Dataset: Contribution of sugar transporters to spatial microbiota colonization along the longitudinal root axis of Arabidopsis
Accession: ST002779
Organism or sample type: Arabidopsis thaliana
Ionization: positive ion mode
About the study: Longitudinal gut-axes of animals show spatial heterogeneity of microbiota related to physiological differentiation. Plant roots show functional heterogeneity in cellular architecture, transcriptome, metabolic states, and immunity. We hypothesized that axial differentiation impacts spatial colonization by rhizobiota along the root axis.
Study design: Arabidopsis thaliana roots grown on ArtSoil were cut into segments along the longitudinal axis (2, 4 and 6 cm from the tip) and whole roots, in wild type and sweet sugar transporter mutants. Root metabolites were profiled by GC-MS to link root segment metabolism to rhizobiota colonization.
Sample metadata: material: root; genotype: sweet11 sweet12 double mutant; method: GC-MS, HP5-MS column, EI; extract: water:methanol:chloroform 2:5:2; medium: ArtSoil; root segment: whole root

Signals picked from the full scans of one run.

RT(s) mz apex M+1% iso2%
1435 81.1 5.1e4 12 -
1435 109.1 4.7e4 - -
1435 105.1 4.7e4 - -
1435 160.1 4.3e4 - -
1435 217.1 4.2e4 23 18
1435 93.1 3.7e4 - -
1435 85.1 3.4e4 10 5
1435 71.1 3.3e4 11 -
1435 203.2 2.6e4 - -
1435 396.4 2.5e5 32 6
1435 357.4 2.3e5 29 4
1435 381.4 9.9e4 33 7
1435 73.1 7.3e4 12 -
1435 145.1 7.2e4 - -
1435 121.1 7.2e4 18 -
1435 255.2 6.6e4 23 9
1435 356.3 6.5e4 - -
1435 75.0 6.2e4 11 -
1435 107.1 6.0e4 - -
1435 119.1 6.0e4 - -
1435 159.1 5.5e4 - -
1435 133.1 5.3e4 - -
1435 161.1 5.2e4 - -
1435 275.3 4.6e4 25 5
1435 135.1 4.2e4 - -
1435 163.1 4.0e4 20 24
1435 149.1 4.0e4 15 -
1435 143.1 3.7e4 - -
1435 213.2 3.7e4 - -
1435 120.1 3.6e4 - -
1435 69.1 3.4e4 12 -
1435 173.1 3.1e4 - -
1435 91.0 3.0e4 - -
1435 79.1 2.8e4 - -
1435 148.1 2.7e4 - -
1435 111.1 2.6e4 12 22
1435 123.1 2.6e4 14 -
1435 97.1 2.6e4 13 -
1436 486.5 1.1e5 39 11
1436 471.4 3.1e4 40 12
